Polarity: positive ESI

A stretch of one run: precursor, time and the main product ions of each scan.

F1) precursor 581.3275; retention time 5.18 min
strong (>30%): 578.3510 579.3174 579.3441 581.3309
medium (5-30%): 127.0741 135.0820 139.1138 163.0712 173.1306 183.1012 184.0735 237.1075 252.2085 279.1599 283.1465 283.1684 307.2704 393.2234 398.2957 400.3122 413.2213 417.3030 525.3436 561.3744 565.3902 571.4100 578.2822 578.3907

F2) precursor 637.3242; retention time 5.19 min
strong (>30%): 637.3180
medium (5-30%): 93.0671 108.0934 123.0425 125.0958 133.1055 143.1042 153.0876 181.1019 209.1183 227.1220 230.1292 239.1123 245.1330 275.9324 335.2189 397.2199 411.2206 449.2099 486.8454 519.3381 599.3588 601.3711 617.3570 633.3653 634.3707 635.3475 635.4209

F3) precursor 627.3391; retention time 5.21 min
strong (>30%): 227.1255 439.2319 609.3262 624.0352 625.3198
medium (5-30%): 101.0573 123.0777 139.0753 145.1025 157.0901 171.1023 189.1093 193.1546 213.1143 265.1441 313.1877 331.1988 383.2090 401.2192 415.2330 435.2461 437.2132 453.2538 565.2937 591.3514 610.3262 624.3672 625.0385

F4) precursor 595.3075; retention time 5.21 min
strong (>30%): 595.3111
medium (5-30%): 221.1326 227.1280 407.2038 421.2191 539.3311 593.3226
weak (<5%): 125.0953 143.1067 145.1033 171.1091 198.1275 209.1132 211.0937 233.1475 267.1801 297.1681 321.2059 337.2623 367.2131 385.2195 423.2011 437.2735 543.3634 560.3193 574.3219 577.3468 592.3361

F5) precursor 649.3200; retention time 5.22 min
strong (>30%): 649.3185
medium (5-30%): 461.2149 475.2288 646.4046 647.3853
weak (<5%): 125.0925 135.0813 171.1056 187.1128 189.1125 213.1131 223.1291 227.1278 249.1093 267.1188 281.1821 411.2142 423.1963 441.2303 455.2648 593.3204 610.3595 611.3321 613.3735 629.3271 629.3785 629.4500 635.4015

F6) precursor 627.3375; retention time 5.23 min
strong (>30%): 125.0944 213.1147 227.1301 383.2057 401.2190 439.2316 453.2528 609.3237 624.0361 625.3193
medium (5-30%): 135.1145 141.0927 171.1010 181.1268 228.1317 313.1846 331.1914 437.2058 438.2317 454.2794 589.3831 591.3304 624.0920 624.3649 625.0494 625.3751 625.4509 627.3436

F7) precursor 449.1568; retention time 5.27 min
strong (>30%): 426.1415 427.1435 444.1518
medium (5-30%): 133.1013 156.0816 163.1043 279.0815 298.0398 303.1639 351.1210 365.0831 367.1016 383.1044 385.1152 393.1116 403.1217 404.6858 405.1595 408.1318 421.1385 426.0895 428.1415 430.3644 446.1952 446.7418 446.9035 447.2213 447.2658

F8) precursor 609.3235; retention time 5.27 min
strong (>30%): 426.3449 606.3909 607.3074 609.3248
medium (5-30%): 121.1003 125.0971 135.0793 145.0988 154.0901 171.1137 175.1150 204.0779 213.1146 227.1279 285.0503 307.2011 321.2057 401.2135 415.2477 421.2151 425.3348 427.3465 435.2314 446.3497 593.3425 605.3964 606.3269 607.3969

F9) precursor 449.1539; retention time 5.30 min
strong (>30%): 426.1405 444.1470
medium (5-30%): 91.0530 145.0953 186.1390 203.1389 216.1086 222.9527 240.9851 277.0029 303.1455 351.1317 367.0988 383.0927 383.1417 384.1032 385.1076 405.1666 408.1227 421.1325 422.1370 423.1334 424.1476 425.1388 427.1455 445.1521 446.1487 447.2689

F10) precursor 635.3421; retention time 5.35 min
strong (>30%): 635.3422
medium (5-30%): 93.0714 101.1008 110.1044 119.0885 123.0798 123.1139 125.0943 171.0971 221.1619 223.1488 227.1243 249.1108 254.1441 307.1817 320.1963 402.2405 409.2278 427.2365 441.3229 617.2673 617.4293 632.3677 632.4138 632.4499 633.3751 633.3886 633.4487

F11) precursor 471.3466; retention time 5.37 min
strong (>30%): 369.1454 405.1578 453.3320 471.3461
medium (5-30%): 83.0456 95.0846 109.0639 125.0955 137.1307 145.0974 155.1448 175.1383 184.0724 187.0925 247.1642 249.1873 258.2285 285.1888 353.2404 387.1535 428.1846 435.3283 437.3351 454.3389 468.2975 468.8032 469.3065 469.3278

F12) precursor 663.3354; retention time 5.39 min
strong (>30%): 663.3350
medium (5-30%): 249.1104 475.2291 661.3974
weak (<5%): 135.1248 151.1134 153.1309 171.1032 184.0731 191.1081 211.0974 223.1366 227.1279 228.1323 250.1146 383.2565 399.2276 429.2447 437.2161 438.2222 476.2306 623.0571 625.3597 643.3524 643.3777 660.3766 660.4067 661.3588

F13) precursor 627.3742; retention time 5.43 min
strong (>30%): 125.0956 189.1128 227.1289 415.2317 439.2720 609.3681 624.0358 624.3406 625.3196
medium (5-30%): 135.1112 171.1043 243.1649 245.1430 252.1359 253.1465 397.2224 403.2596 421.2776 440.2620 443.2640 591.3472 609.3305 610.3629 611.3419 611.4015 613.3692 624.4080 625.0212

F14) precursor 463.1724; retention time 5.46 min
strong (>30%): 385.2947 440.1565 458.1683
medium (5-30%): 107.0807 155.1105 163.1129 175.1479 219.0514 223.1418 282.2130 283.0158 307.2262 309.0254 363.3103 364.3376 386.2990 395.0963 397.1094 422.1395 425.3047 429.3096 435.1391 436.1595 441.1605 445.2900 460.2633 461.2905 461.3623

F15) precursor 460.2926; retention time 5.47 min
strong (>30%): 363.3115 435.1467 440.1532 458.1645
medium (5-30%): 89.0583 95.0846 121.1035 133.0988 141.0733 159.0824 171.1138 173.1321 178.9758 195.1281 217.1584 226.1658 227.1393 259.0852 285.1647 364.3165 385.2956 397.1170 417.1352 439.2134 441.1668 443.3448 445.2887 458.3325

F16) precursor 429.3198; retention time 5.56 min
strong (>30%): 429.3185
medium (5-30%): 99.0830 111.0411 113.9623 117.0908 121.1007 125.0615 133.1015 141.1297 145.1011 147.1161 155.1068 159.1187 170.0912 175.1457 185.1332 187.1501 223.1531 227.1305 230.0333 319.2228 375.1910 395.2410 409.3076 409.3444 411.3250 427.3022 427.3421

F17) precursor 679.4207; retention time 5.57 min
strong (>30%): 679.4181
medium (5-30%): 491.3133 676.4529 677.3419 677.3842
weak (<5%): 133.0982 175.0757 184.0752 193.1257 227.1326 307.1743 309.1715 311.1885 331.2093 351.1827 379.2990 451.2412 453.1995 477.2908 483.2914 493.2826 637.3830 658.4443 658.4774 659.4560 662.4198 676.3821 677.4526

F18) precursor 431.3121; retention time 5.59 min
strong (>30%): 117.0895 175.1349 429.3144
medium (5-30%): 97.0997 118.0913 123.0427 133.1057 139.0937 143.0777 161.1262 163.1280 183.1209 191.1453 225.1418 233.2267 254.0900 269.1588 269.1780 270.1993 280.0916 289.2586 305.1954 322.0998 333.2002 365.1435 374.2382 411.2795 411.3542

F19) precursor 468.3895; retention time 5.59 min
strong (>30%): 385.2927 386.2947
medium (5-30%): 95.0871 97.0636 107.0826 184.0695 197.1093 199.1566 215.1455 233.1546 251.2010 252.1022 281.2282 300.1261 327.2081 352.2590 382.1239 387.3032 390.1414 403.1754 423.3315 429.2156 443.1643 451.2784 451.3581 452.3279 463.1685 465.3216

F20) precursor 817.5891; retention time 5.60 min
strong (>30%): 103.0737 117.0900 175.1334 184.0724 219.1614 233.1722 817.5909
medium (5-30%): 115.0737 173.0975 227.1256 291.2175 325.2473 335.2719 349.2657 350.3047 431.2367 465.3365 473.2455 527.2901 567.4083 569.3332 713.3687 798.4551 813.6934 814.4717 814.6747 815.4087 815.4734

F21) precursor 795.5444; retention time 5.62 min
strong (>30%): 795.5464
weak (<5%): 117.0914 118.0901 143.1047 151.1069 169.0641 184.0736 189.1151 227.1267 228.1439 275.1970 315.2118 369.1957 385.3081 591.3463 646.3007 678.3901 746.3082 776.5776 777.4946 791.5860 792.4636 792.5037 792.5852 793.3465 793.4092 793.4736 793.5279

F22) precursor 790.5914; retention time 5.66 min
strong (>30%): 790.5854
medium (5-30%): 117.0905 135.1013 141.0919 157.1263 175.1361 184.0764 214.9697 227.1284 233.1806 291.2182 294.2069 397.2179 399.1268 399.2432 440.1581 458.1566 525.3117 559.3817 707.3134 743.3227 773.5699 774.5039 775.4363 786.4857 787.4341 787.4640 788.5247

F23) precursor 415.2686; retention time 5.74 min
strong (>30%): 415.2654
medium (5-30%): 81.0704 89.0583 93.0730 97.0658 119.0870 132.0895 133.0831 138.0912 167.1438 171.1012 194.1070 196.1144 209.0829 223.1325 227.1804 235.0991 253.1469 264.2160 308.1263 357.2630 385.2581 397.2967 399.3260 413.1707 413.2928 413.7574
weak (<5%): 137.0603

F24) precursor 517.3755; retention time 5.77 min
strong (>30%): 184.0714 449.1620 454.1732 472.1846 517.3735
medium (5-30%): 141.0832 146.1026 192.1038 220.9865 263.2411 285.1498 295.2248 315.2220 407.1301 411.1437 431.1580 455.1778 467.3265 469.2885 473.1835 474.1792 477.2246 478.1990 483.2727 499.3043 499.3484 502.3317 515.3218

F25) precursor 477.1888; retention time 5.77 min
strong (>30%): 454.1728 472.1814
medium (5-30%): 125.0933 133.0977 137.1355 150.1384 165.1268 187.1519 211.2191 393.1224 411.1318 413.1460 431.1595 436.1653 440.3181 449.1649 452.1740 455.1777 456.1761 457.3368 458.3347 470.1821 473.1848 474.1855 474.3008 474.3469 475.2942 475.3576

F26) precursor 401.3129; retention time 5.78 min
strong (>30%): 113.0555 121.0626 123.0809 133.9714 134.9857 145.0673 153.0905 172.1137 211.1087 229.1977 239.2255 247.0954 253.1915 269.1354 285.1518 287.2112 309.2433 313.2755 321.1501 337.9943 341.1624 359.2245 367.0017 385.3008 399.1759 399.2262 399.2800 399.3116

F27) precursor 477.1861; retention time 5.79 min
strong (>30%): 454.1719 472.1841
medium (5-30%): 93.0652 107.0861 209.1258 271.2103 331.2005 393.1283 395.1415 397.1241 411.1406 413.1451 429.3394 431.1519 436.1575 441.3199 447.1720 449.1201 449.1658 450.1714 451.1688 452.1674 455.1774 457.3250 473.1921 474.1854 475.2764 475.3409

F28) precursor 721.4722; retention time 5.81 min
strong (>30%): 721.4712
medium (5-30%): 107.0845 133.0999 159.1159 171.1066 184.0746 266.1497 363.2100 383.1765 644.4917 718.4261
weak (<5%): 89.0578 97.0996 149.1071 187.1439 262.1829 264.1718 335.2172 369.2311 379.2069 395.2578 398.2284 415.1870 415.2301 417.2339 576.1566 701.3848 718.9251

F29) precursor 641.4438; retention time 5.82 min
strong (>30%): 561.3989
medium (5-30%): 133.0867 137.1309 227.1281 229.1564 239.1434 241.1591 455.2844 558.4379 562.3973 563.3954 605.4232 606.4131 606.4560 621.4008 623.4297 624.4368 639.3624 639.4242
weak (<5%): 147.0814 184.0752 209.1187 435.3228 493.2858 523.3596 607.4022 638.3798 638.4089

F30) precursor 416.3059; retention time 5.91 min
strong (>30%): 108.0858 117.0905 175.1322
medium (5-30%): 87.0418 97.1001 99.0798 109.0900 127.1153 137.1102 146.1131 166.1362 173.1145 176.1338 190.0938 217.1192 229.0901 233.1732 251.1885 261.0522 283.2331 309.2320 362.1840 397.2742 397.3061 397.3351 400.2980 414.2812 414.3355

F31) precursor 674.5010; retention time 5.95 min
strong (>30%): 171.1110 227.1273 467.3152 483.3150 671.4165 672.4544 674.5089
medium (5-30%): 119.0836 125.0974 133.0919 147.0855 159.0873 159.1157 163.1113 207.1371 216.1485 221.1161 304.2144 337.2042 407.2990 423.2585 485.3089 517.3119 529.3351 657.3609 657.4606 658.3651 671.4650

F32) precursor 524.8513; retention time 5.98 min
strong (>30%): 85.1014 89.0576 97.1012 99.1164 107.0747 107.0956 123.0758 133.0863 141.1625 143.1047 151.0079 177.1127 189.1034 199.1255 221.1424 327.2087 387.2350 417.2411 417.7394 443.7754 460.8193 469.8118 521.3430 522.3320 523.3212 524.8455
medium (5-30%): 298.1727 504.3707

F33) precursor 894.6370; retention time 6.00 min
strong (>30%): 894.6364
medium (5-30%): 85.0985 125.0970 133.0847 135.0814 141.1620 157.1015 227.1629 305.1746 890.6379 891.4377 891.4842 891.5875 892.5405 892.6124
weak (<5%): 147.1225 167.1051 171.1106 177.1114 203.1340 287.1790 353.2184 416.2386 453.2467 551.3124 875.5095 876.6059 891.5337

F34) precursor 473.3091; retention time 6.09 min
strong (>30%): 473.3078
medium (5-30%): 135.1185 415.3114 431.1620 455.3523 471.2278 471.3454
weak (<5%): 95.0843 137.0865 162.1329 173.0950 179.9984 183.1186 225.1693 243.1823 281.1890 292.2411 315.0892 324.1759 350.1975 385.6882 387.2613 411.3278 413.1410 429.3766 449.1653 457.3329 471.3001

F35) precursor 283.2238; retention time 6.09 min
strong (>30%): 283.2274
medium (5-30%): 85.0662 91.0552 111.1173 121.0649 135.1126 163.0346 183.1380 205.1193 223.0049 270.1617
weak (<5%): 82.9796 98.0656 119.0838 121.1000 123.0586 137.1349 150.1199 158.0900 190.0067 213.1498 225.0216 227.0643 239.0389 249.0437 263.0780 266.0797

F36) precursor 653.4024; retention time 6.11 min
strong (>30%): 653.4009
medium (5-30%): 651.4009
weak (<5%): 183.1057 184.0742 187.1576 188.1071 189.1165 281.1965 295.1670 299.1462 343.2189 371.2452 387.2841 441.1633 447.2834 449.3029 465.2838 465.3185 466.3054 467.3112 472.3165 617.4052 634.4363 635.3992 637.3947 650.4000 651.3077 651.3606

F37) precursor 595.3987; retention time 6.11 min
strong (>30%): 593.3341 595.4009
medium (5-30%): 101.0585 125.0909 127.1071 131.0844 133.0951 135.0768 175.1133 195.1305 197.1338 201.1244 213.1279 225.1299 281.1902 283.1732 321.2325 341.2142 389.2805 417.3177 429.2651 575.3875 577.3859 578.3823 579.3870 592.3887 593.3969 593.4283

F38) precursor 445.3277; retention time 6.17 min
strong (>30%): 108.0871 117.0905 137.1065 175.1325 233.1751 443.3008
medium (5-30%): 99.0798 107.0731 115.0757 118.1012 119.0805 133.0853 160.1155 172.9405 189.1678 195.1436 204.0849 243.0284 327.2805 347.3143 369.2957 407.3059 425.3178 427.2854 427.3121 442.3141 443.2683 443.3410

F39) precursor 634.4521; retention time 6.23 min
strong (>30%): 634.4551
medium (5-30%): 85.0986 89.0580 121.0619 133.0857 135.0796 167.1090 169.1022 177.1124 184.0766 227.1245 237.1491 247.2046 248.2105 279.2238 291.2298 316.2246 348.2296 361.2628 375.2062 425.3057 581.4225 617.4293 618.4289 631.4199 632.4139
weak (<5%): 293.2047 477.2484

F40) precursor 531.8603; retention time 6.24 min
strong (>30%): 85.1002 117.0908 133.0867 141.1615 221.1396 227.1230 291.2314 403.2385 435.3697 529.3714 529.3977 531.8625
medium (5-30%): 87.0412 89.0566 131.0821 165.0925 166.0879 205.0141 269.1485 277.1667 297.1881 341.2313 359.2671 396.2229 396.7299 454.2773 457.3514 529.2849

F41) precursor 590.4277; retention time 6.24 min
strong (>30%): 133.0851 573.3949 590.4216
medium (5-30%): 89.0577 117.0703 121.0659 191.1037 207.1373 221.1462 227.1250 232.1288 243.1618 247.2074 291.2372 292.2431 294.2157 319.2239 323.2572 394.2165 549.3007 553.3381 573.2997 573.4457 574.4125 575.4179 586.9644 587.3838 588.3957

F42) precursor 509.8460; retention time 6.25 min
strong (>30%): 507.3289
medium (5-30%): 85.1003 133.0842 141.1662 508.3344 509.8391

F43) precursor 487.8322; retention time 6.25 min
strong (>30%): 85.1003 89.0574 99.1149 121.0663 133.0846 141.1635 142.1663 144.0779 155.0994 165.0910 177.1104 265.1551 359.2061 391.3453 485.3036 485.3290 486.3180
medium (5-30%): 124.0808 131.0676 153.0932 224.1296 232.1329 243.1692 247.2057 297.1870 351.1964 388.2173 469.3477

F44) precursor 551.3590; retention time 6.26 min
strong (>30%): 551.3577
medium (5-30%): 549.3409
weak (<5%): 89.0539 99.0797 121.0645 133.0855 141.1607 171.0612 177.1143 181.1251 188.1063 205.1383 221.1509 232.1288 269.1812 276.1585 295.6926 385.2680 409.2486 473.3092 530.4331 543.3854 543.8868 545.3658 548.3787 548.4510 549.3871 549.4529

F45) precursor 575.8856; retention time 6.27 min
strong (>30%): 89.0584 133.0864 177.1124 567.3690 567.8715 573.4018 575.8838
medium (5-30%): 85.0962 117.0907 169.1965 188.0998 215.1453 221.1387 232.1309 254.1442 257.2477 265.1620 294.2069 301.2722 316.2246 335.7615 479.3984 483.2865 496.4205 564.8924 565.4056 568.3713 573.9175

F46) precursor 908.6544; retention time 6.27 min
strong (>30%): 133.0857 908.6516
medium (5-30%): 85.0985 89.0582 141.1662 149.1334 155.1061 177.1122 221.1351 241.1417 333.1152 401.2294 402.2330 413.3326 419.2755 453.3339 465.2296 515.2655 537.3041 560.2852 819.5275 904.5878 904.6445 905.5424 905.6647 906.5258 906.5620 906.6642

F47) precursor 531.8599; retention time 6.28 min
strong (>30%): 89.0585 133.0851 177.1129 188.1029 221.1385 232.1306 439.2560 523.3474 523.8491 531.8602
medium (5-30%): 85.0990 117.0894 155.0984 166.0901 169.1950 199.1278 210.1183 254.1381 257.2498 265.1646 272.1994 294.2101 301.2738 333.1909 338.2373 439.7528 520.8694 529.3725

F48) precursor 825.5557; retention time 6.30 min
strong (>30%): 825.5555
weak (<5%): 133.0845 172.0724 184.0750 229.1454 238.1740 265.1598 401.2257 445.2589 465.2938 515.2594 621.3954 804.5284 809.5099 821.6046 822.6041 823.4396 823.5406 823.6147

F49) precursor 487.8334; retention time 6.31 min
strong (>30%): 89.0581 133.0852 177.1147 188.1037 395.2285 479.3240
medium (5-30%): 85.0981 99.1154 111.1186 144.0780 155.0999 166.0895 169.1969 199.1245 210.1165 221.1403 232.1330 243.1498 254.1426 272.1948 276.1567 298.1656 316.2254 333.1898 384.2382 395.7272 476.8457 479.8221

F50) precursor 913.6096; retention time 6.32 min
strong (>30%): 913.6101
medium (5-30%): 909.6539 910.6596
weak (<5%): 89.0577 133.0857 892.6428 911.5075 911.6364

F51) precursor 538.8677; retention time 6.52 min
strong (>30%): 81.0679 85.1002 87.0425 89.0593 93.0654 113.1286 117.0967 133.0870 141.1624 175.1312 177.1057 179.1169 199.2055 208.1402 221.1418 227.1283 232.1308 233.1757 279.2334 283.2721 455.2177 489.3607 491.2654 521.3575 523.3718 524.3611 536.3603 537.3411
